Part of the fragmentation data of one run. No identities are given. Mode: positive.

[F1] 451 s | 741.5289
mz,intensity
283.2615,100
675.4654,26
741.5294,25
284.2660,18
177.1114,8
676.4349,6
285.2762,4
327.1974,4
415.3472,4
283.1799,3
397.2430,3
675.3752,3

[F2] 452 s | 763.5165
mz,intensity
763.5150,100
227.2042,5
761.4460,4
761.5576,4
761.5012,3
507.2684,3
257.1790,3
507.2245,3
493.3878,2
197.1420,2
284.2405,2
365.1618,2
310.3023,2
298.2135,2
228.2079,2
251.2577,2
469.3116,2
683.5024,2
257.1131,2
545.3065,2
760.4805,2
390.1724,1
760.5633,1
337.1185,1
184.1559,1
447.1985,1
677.4373,1
573.9127,1

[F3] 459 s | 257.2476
mz,intensity
257.2511,100
163.0816,27
169.0829,17
212.0663,16
153.1296,13
145.1149,12

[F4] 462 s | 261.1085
mz,intensity
184.0030,100
216.1326,97
243.1682,90

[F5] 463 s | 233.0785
mz,intensity
233.0771,100
214.1121,4

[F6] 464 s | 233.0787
mz,intensity
233.0728,100
233.0358,18
232.9641,7
232.1704,5

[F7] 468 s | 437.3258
mz,intensity
437.3230,100
189.1644,16
98.9846,12
193.0209,10
155.0299,9
257.0238,8
421.3161,8
237.0562,7
200.0011,7
150.1451,7
366.1143,7
221.1049,6
227.2005,6
325.1432,6
245.2037,6
175.1446,6
398.4160,5
415.3571,5
435.3205,5
435.2735,4
435.2115,3

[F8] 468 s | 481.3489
mz,intensity
481.3498,100
227.1328,10
189.1026,7
479.3272,6
221.2265,6
228.2081,6
125.0986,6
227.1831,6
225.1042,5
207.0809,5
141.0605,4
179.1185,4
389.3280,4
188.9385,4
219.0061,4
479.3646,4
386.3661,3
153.0760,3
211.1174,3
407.2626,3
179.1516,3
421.3600,3
472.9086,2
278.1816,2
97.0931,2
436.3123,2
119.0741,2
453.2961,2

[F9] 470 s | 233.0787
mz,intensity
233.0757,100
94.3367,4

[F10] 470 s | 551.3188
mz,intensity
551.3162,100
549.2968,13
227.2037,11
171.1423,7
549.3781,7
549.3544,7
451.2850,5
477.2446,5
549.4229,5
255.2288,4
495.2735,4
311.2987,4
495.2206,4
350.1983,4
361.1549,3
381.2987,3
450.2538,3
247.0479,3
137.1338,3
283.1957,3
295.1251,3
449.2511,3
496.2637,3
175.1146,3
200.1832,3
310.2849,3
421.2173,3
228.1982,3

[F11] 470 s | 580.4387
mz,intensity
580.4407,100
199.1687,90
227.1965,51
171.1331,50
262.9850,17
143.1020,13
172.1490,11
312.2829,10
200.1733,10
298.2809,10
311.3021,9
283.2578,9
102.0594,9
442.3242,8
577.3838,8
255.2165,8
89.0620,8
199.1212,8
267.0027,7
180.9790,7
97.1057,6
255.2413,6
155.1647,6
237.0027,6
241.7643,6
247.1163,6
297.2523,6
181.1200,5

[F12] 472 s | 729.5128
mz,intensity
729.5022,100
184.0696,37
727.5042,25
98.9857,17
726.4956,17
351.2662,15
352.2770,15
379.2961,15
575.4882,14
184.0271,12
239.1364,12
309.2142,10
576.5002,10
227.2021,9
351.2332,9
379.2629,9
133.0878,8
317.2442,8
417.3291,8
228.2066,8
256.2806,8
121.0978,7
255.2274,7
441.2426,7
725.5768,7
337.0927,7
513.3377,7
603.3930,7

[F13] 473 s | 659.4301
mz,intensity
659.4316,100
657.4291,16
117.0871,4
656.4203,3
98.9809,2
614.3510,2
379.3066,2
656.4616,2
357.8240,2
335.1431,2
489.2016,2
334.2549,2
291.2112,1
313.0758,1
249.1474,1
302.0732,1
349.2019,1
655.4693,1
541.3721,1
614.4270,1
275.1380,1
375.2031,1
526.3085,1
261.1302,1
194.1185,1
107.0518,1
313.2761,1
322.0009,1

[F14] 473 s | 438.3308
mz,intensity
98.9836,100
379.2961,70
239.1420,57
139.0808,18
289.2052,16
421.2922,13
149.0764,12
153.0612,12
380.2670,12
140.0032,12
380.2930,12
401.2556,11
255.0078,11
252.0804,11
282.2846,10
381.3027,10
116.9875,10
257.1464,10
436.3560,10
380.3175,9
315.1793,9
239.0616,9
269.2240,6

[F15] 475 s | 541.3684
mz,intensity
541.3708,100
539.3599,4
469.3173,4
354.3426,4
255.2372,3
469.2626,3
125.0862,3
251.1317,3
359.2315,3
225.1037,3
169.0636,3
312.3014,3
525.3754,3
211.0541,3
539.1248,2
163.1003,2
165.0877,2
483.3106,2
285.0150,2
113.0610,2
276.0949,2
411.2375,2
539.4163,2
423.2065,2
470.2982,1
228.1960,1
319.2036,1
95.0879,1

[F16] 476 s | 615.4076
mz,intensity
615.4053,100
613.4255,20
227.2059,6
612.4552,5
164.0763,4
117.0915,4
317.1309,4
319.2022,3
569.3760,3
164.1107,3
112.9317,3
425.3196,3
227.0737,3
238.1271,3
411.1796,3
499.3708,3
199.1619,3
98.9835,3
613.3531,3
613.4739,3
327.1063,3
247.2039,3
317.1709,3
109.0976,3
241.1931,3
233.0745,3
403.6875,3
115.0759,2

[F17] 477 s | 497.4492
mz,intensity
497.4504,100
494.4225,3
99.0594,3
83.0685,2
471.5359,2
311.3735,2
303.2047,2
99.0999,2
311.2883,2
215.1997,2
191.0280,2
495.4282,2
179.1299,2
495.4741,2
89.0787,2
118.0837,2
454.4451,2
495.2783,1
133.1045,1
257.0743,1
431.4372,1
445.2861,1
261.0746,1
372.2896,1
263.2183,1
495.9188,1
453.4341,1
425.4089,1

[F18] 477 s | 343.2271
mz,intensity
163.1118,100
105.0576,88
163.0575,31
164.0979,29
211.2083,19
150.1359,18
341.3202,17
303.2678,13
325.3024,10

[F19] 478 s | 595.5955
mz,intensity
595.5979,100
593.5874,10
539.5237,6
183.1809,5
577.6321,3
328.3574,3
540.4678,3
409.3130,3
593.4593,3
522.5200,3
540.4924,3
483.2534,3
483.4578,3
593.7186,3
502.5523,2
484.4344,2
541.5148,2
312.2879,2
501.5307,2
540.5377,2
521.4978,2
227.2828,2
593.5402,2
130.9287,2
581.3778,2
537.4910,2
249.2072,2
76.8876,1

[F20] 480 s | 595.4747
mz,intensity
593.4547,100
593.4118,45
227.2532,24
283.3238,21
309.2043,16
134.1077,15
133.1326,14
423.3593,14
437.3053,14
284.3192,14
283.3028,13
537.3802,13
481.3104,12
103.0943,11
481.2441,11
593.5353,11
482.3205,11
159.1288,11
229.2434,11
351.2884,11
226.2749,11
279.1822,11
539.4076,11
139.1024,10
407.4066,10
183.1339,10
427.2971,10
519.3825,10

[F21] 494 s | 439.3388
mz,intensity
439.3329,100
98.9856,21
379.3023,6
401.2676,6
239.1382,5
112.0851,4
198.1808,4
98.9685,4
199.1720,3
421.3693,3
95.0432,3
217.1982,3
255.1485,3
170.1178,2
380.2559,2
289.2159,2
437.3440,2
380.3027,2
367.2803,2
394.3932,2
178.8529,2

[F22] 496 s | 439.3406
mz,intensity
439.3383,100
98.9856,56
401.2775,30
379.3044,17
98.9692,13
402.2661,10
167.1014,10
95.0454,9
211.1316,9
255.2098,9
161.1338,9
239.1375,8
137.0652,8
254.2613,7
156.1886,7
313.2136,7
241.2361,7
185.1114,7
421.3200,6
239.1109,6
380.2816,6
177.0843,6
401.1461,5
405.3502,5
437.1956,5
135.1139,4
437.3262,4
401.1999,3

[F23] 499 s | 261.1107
mz,intensity
261.1065,100
261.0484,23

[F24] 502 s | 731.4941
mz,intensity
731.4849,100
729.4969,37
728.5170,21
184.0747,14
227.2007,12
314.2698,12
728.4532,11
98.9823,9
351.2727,9
727.4919,9
513.3261,9
185.0791,9
228.2053,8
229.0091,7
729.2707,7
239.1425,6
123.0776,6
194.0370,6
267.1786,6
514.3481,6
577.5042,6
107.0480,6
487.3231,6
516.2361,6
363.1244,6
727.4073,6
684.2689,5
269.2069,5

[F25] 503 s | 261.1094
mz,intensity
261.1046,100
261.1299,60
261.0615,29
261.0146,9

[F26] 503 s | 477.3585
mz,intensity
477.3583,100
98.9792,12
227.2014,11
249.1441,10
326.3066,10
337.1064,9
95.0949,8
311.2769,8
283.2425,8
475.4211,6
128.1197,5
384.3112,4
351.2638,4
474.3687,3
337.2023,2

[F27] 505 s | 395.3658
mz,intensity
395.3599,100
95.0828,16
159.1169,14
199.1513,12
133.1003,11
393.2114,11
163.1521,10
337.1070,9
157.1036,9
111.1161,9
213.1502,9
275.2744,8
241.1856,8
213.1634,8
153.1631,7
284.2446,7
177.1509,7
227.1829,7
214.1528,7
145.1019,7
155.0172,7
247.2460,7
171.1302,7
173.1213,6
233.2310,6
377.2510,6
129.0749,6
141.1262,6

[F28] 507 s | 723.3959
mz,intensity
227.2101,100
721.3945,80
163.0758,67
720.4984,55
228.1742,50
667.3160,49
171.1432,48
499.1259,46
667.3431,44
721.5367,42
668.2953,41
719.4219,40
476.3572,37
537.1897,36
164.0116,35
327.1844,35
719.4708,35
557.3546,34
199.1415,33
195.0961,32
668.3475,31
555.2383,30
555.1929,30
594.2531,30
325.1493,29
171.1134,28
191.1405,27
411.3884,27

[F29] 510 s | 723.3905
mz,intensity
723.3934,100
227.1839,37
721.4766,28
171.1366,18
255.2402,16
228.2062,16
172.1414,13
611.2750,13
720.4935,13
312.2975,12
720.9869,12
257.2394,11
481.1188,11
704.4732,11
211.1721,11
667.3063,11
469.3068,10
261.1849,10
721.3474,10
199.1726,10
391.2219,10
233.0424,9
294.1805,9
719.5568,9
406.9951,9
409.1574,9
500.1500,9
349.1582,9

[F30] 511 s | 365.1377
mz,intensity
306.2305,100
184.8883,76

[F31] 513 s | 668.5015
mz,intensity
668.5044,100
227.2055,2
228.1927,2
255.2301,2
468.3429,2
256.1721,2
251.1808,2
468.3008,2
488.3506,2
172.1489,2
238.1677,2
161.1332,1
278.1928,1
199.1874,1
443.2850,1
359.2715,1
177.0863,1
222.1347,1
239.1396,1
211.0190,1
227.1801,1
365.1569,1
244.1205,1
409.3157,1
147.1207,1
241.0999,1
385.3085,1
446.3330,1

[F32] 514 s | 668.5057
mz,intensity
668.5083,100
411.3614,4
203.1197,3
255.2351,3
234.1614,2
351.2666,2
204.1386,2
665.3709,2
233.1604,2
262.1596,2
501.4312,2
228.1995,1
665.4412,1
665.3348,1
666.5123,1
227.2058,1
353.0065,1
552.2147,1
551.3189,1
611.2639,1
170.1521,1
499.3300,1
470.3034,1
412.1974,1
483.2486,1
651.4433,1
658.2281,1
362.3600,1

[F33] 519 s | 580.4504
mz,intensity
580.4440,100
227.2050,50
115.1101,19
231.1961,16
297.2675,14
577.4309,14
273.1726,11
115.0898,11
565.3337,10
117.0952,9
339.3242,9
117.0619,8
278.1462,8
275.0961,8
174.1564,8
211.1280,8
340.3209,8
368.2618,8
173.1565,7
167.1128,7
231.1722,7
143.0638,7
196.1389,7
248.1724,7
231.1425,7
505.2563,7
199.1553,6
264.2464,6

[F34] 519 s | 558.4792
mz,intensity
170.1542,100
558.4723,95
226.2095,54
227.2025,29
198.1953,22
198.1761,20
283.2642,17
226.1645,13
320.2442,12
376.2975,11
173.1524,10
194.1292,9
254.2455,9
170.1132,8
117.0671,8
321.2422,8
97.0658,7
117.0899,7
282.2847,7
171.1372,7
175.1261,7
537.3134,6
171.1630,6
542.4671,5
115.1137,5
175.0683,5
157.1279,5
320.1855,5

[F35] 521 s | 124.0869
mz,intensity
124.0914,100
124.0701,42
123.0955,10
124.0484,5
124.1358,3

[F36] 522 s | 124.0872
mz,intensity
124.0852,100
95.0888,6

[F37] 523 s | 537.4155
mz,intensity
537.4117,100
282.2908,26
535.3922,13
187.0811,13
111.0864,12
125.0912,12
311.2871,12
197.1182,11
284.2662,10
437.3436,10
98.9895,10
183.0489,9
179.1816,9
213.1168,9
227.2112,9
243.1391,9
535.3637,7
211.1520,7
225.1158,7
535.2870,7
418.4450,6
211.0916,6
308.2986,6
359.3004,6
522.4260,6
191.0699,6
206.9664,5
515.9858,5

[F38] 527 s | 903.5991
mz,intensity
903.5933,100
227.1990,9
901.6331,7
900.6543,5
900.6097,5
901.6859,5
545.3353,4
899.6215,3
457.2751,2
501.3124,2
228.2036,2
228.1814,2
413.2737,2
501.2791,2
619.3934,2
101.0922,1
545.2598,1
899.5775,1
557.3395,1
319.1141,1
184.0810,1
239.1335,1
280.1770,1
318.2521,1
473.2681,1
677.4048,1
502.3026,1
761.3395,1

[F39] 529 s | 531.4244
mz,intensity
255.2290,100
227.2025,88
171.1353,76
199.1658,54
256.2291,26
257.2349,13
228.2065,12
200.1678,11
172.1417,11
199.1195,9
211.1489,7
99.0452,7
227.1416,6
512.4420,6
255.1830,6
531.4222,6
245.1415,6
485.1780,6
380.3844,5
229.9203,5
256.1675,5
172.1159,4
199.0804,4
227.1344,4
511.4295,3

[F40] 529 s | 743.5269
mz,intensity
743.5220,100
740.5469,10
741.4773,8
184.0749,7
741.5321,7
457.2769,5
741.4150,4
131.0654,3
601.5253,3
740.4712,3
269.2351,3
363.1743,3
243.0610,3
256.2347,3
227.1771,3
311.2573,3
228.1848,3
255.2052,3
367.0820,3
171.1380,3
322.0310,3
573.5101,3
242.2256,2
515.2969,2
723.4413,2
740.4289,2
207.0942,2
226.2049,2

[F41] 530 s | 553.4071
mz,intensity
553.4014,100
211.1334,16
298.3328,7
222.0970,6
209.1470,5
533.3328,5
95.0804,4
121.8888,4
373.2247,4
279.1983,4
201.1059,4
95.0499,4
550.4926,4
193.1198,4
397.2915,4
153.0835,3
379.2592,3
239.2330,3
325.1965,2
551.3966,2
544.4966,2
537.4313,2
444.5392,2
455.5028,2
227.1975,2

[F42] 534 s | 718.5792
mz,intensity
226.2142,100
254.2441,92
718.5787,67
227.2200,18
255.2363,17
577.5197,10
578.4998,6
256.2339,6
282.2585,5
282.2745,5
283.2816,4
536.4167,4
715.5278,4
568.5016,4
326.2146,4
228.2274,3
564.5005,3
613.4404,3

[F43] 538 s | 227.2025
mz,intensity
227.2036,100
227.1731,49
227.1408,10

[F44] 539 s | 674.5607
mz,intensity
254.2474,100
226.2153,80
198.1868,21
255.2383,19
227.1916,15
227.2175,12
284.1762,9
310.3088,9
283.2496,8
671.5209,8
111.0775,8
282.1880,7
671.4741,7
310.2910,7
464.3276,7
282.2723,6
370.2686,6
255.1912,6
175.1368,6
386.2848,6
446.3500,6
159.0789,6
263.2026,5
227.1267,5
133.0842,5
184.0684,5
283.1724,4
376.2363,4

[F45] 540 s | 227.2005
mz,intensity
227.2016,100
182.1619,7

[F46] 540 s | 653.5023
mz,intensity
653.5021,100
371.2411,9
227.1874,5
337.1034,4
651.5128,4
337.0870,3
313.1914,3
372.2498,3
355.3167,3
356.1752,3
651.4581,3
314.2109,2
651.5547,2
335.2415,2
425.2736,2
374.2365,2
518.3868,2
203.1001,2
169.1314,2
369.2082,2
485.2350,2
408.3708,2
228.2018,2
349.2552,2
231.1787,2
243.1356,2
311.2740,2
596.4502,2

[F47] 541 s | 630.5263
mz,intensity
630.5303,100
254.2425,80
226.2178,68
198.1875,37
323.3023,27
227.2093,21
323.2858,21
255.2410,19
117.0875,16
199.1804,13
282.2779,12
117.0670,12
173.1539,12
251.1545,11
628.4838,11
170.1468,11
323.2505,11
175.1256,11
238.1661,11
302.2320,10
191.1612,10
311.2874,10
374.2826,10
324.3014,9
97.0699,9
332.2290,9
171.8704,8
349.2583,8

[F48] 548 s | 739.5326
mz,intensity
739.5245,100
227.1984,37
228.2036,16
171.1393,12
233.1779,6
736.5527,4
227.1527,4
283.2626,4
367.3636,4
95.0826,3
138.1078,3
255.2340,3
698.5015,3
120.9681,2
347.2191,2
735.5721,2
482.3376,2
94.9216,2
458.2774,2
157.1207,2
429.2830,2
171.1022,2
323.1963,2
324.1639,2
129.0924,2
737.6268,2
135.0609,2
256.2384,2

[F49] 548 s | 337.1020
mz,intensity
337.0996,100
241.1092,12
263.1621,9
334.9254,9
303.2956,8
322.3088,8
167.1174,7

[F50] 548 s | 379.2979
mz,intensity
98.9837,100
239.1373,17
227.2058,14
195.1193,11
191.0836,10
379.2989,9
99.0110,8
321.2407,7
377.2424,7
377.3311,3

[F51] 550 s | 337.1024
mz,intensity
337.1035,100
235.1273,7

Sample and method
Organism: Homo sapiens
Mass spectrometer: maXis
Study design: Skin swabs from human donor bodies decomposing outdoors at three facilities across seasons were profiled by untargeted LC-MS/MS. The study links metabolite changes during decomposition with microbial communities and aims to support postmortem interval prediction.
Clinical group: deceased
Material: skin swab
Treatment: decomposition of donor body outdoors
Method: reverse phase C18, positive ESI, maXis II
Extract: 80% methanol
Title: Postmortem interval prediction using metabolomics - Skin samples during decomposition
